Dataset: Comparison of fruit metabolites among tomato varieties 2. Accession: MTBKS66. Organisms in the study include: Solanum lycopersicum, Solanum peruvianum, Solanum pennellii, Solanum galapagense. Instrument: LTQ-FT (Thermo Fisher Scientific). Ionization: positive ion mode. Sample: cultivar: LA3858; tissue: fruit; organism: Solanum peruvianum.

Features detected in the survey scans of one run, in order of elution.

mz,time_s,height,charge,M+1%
937.566,2617,1.2e4,1,57
614.475,2617,1.0e4,-,-
541.275,2617,7.4e3,-,-
472.353,2618,1.2e4,-,-
782.621,2618,9.8e3,-,-
470.359,2618,8.7e3,-,-
1139.610,2618,6.7e3,-,-
198.185,2620,1.1e4,-,-
249.206,2622,2.2e4,-,-
777.547,2622,1.7e4,-,-
345.283,2622,8.8e3,-,-
235.174,2622,6.5e3,-,-
775.520,2623,1.7e4,-,-
784.547,2623,1.1e4,-,-
471.340,2623,8.3e3,-,-
731.545,2623,6.4e3,-,-
782.601,2625,3.2e4,-,-
266.233,2625,2.0e4,-,-
376.023,2625,5.5e3,-,-
381.037,2627,2.4e4,-,-
811.402,2627,6.6e3,-,-
471.349,2628,4.0e4,-,-
142.098,2630,7.5e3,-,-
812.425,2632,1.0e4,-,-
488.375,2633,1.6e4,-,-
783.624,2633,7.5e3,-,-
784.560,2635,1.8e4,-,-
611.277,2635,7.8e3,-,-
235.185,2637,7.4e3,-,-
1079.631,2639,1.3e4,-,-
818.419,2639,7.8e3,-,-
379.030,2639,5.4e3,-,-
808.592,2640,9.9e3,-,-
540.624,2642,8.0e3,-,-
380.028,2644,2.1e4,-,-
1123.644,2644,8.1e3,-,-
758.506,2644,4.5e3,-,-
540.604,2645,1.3e4,-,-
1101.663,2645,5.2e3,-,-
309.999,2647,2.1e4,-,-
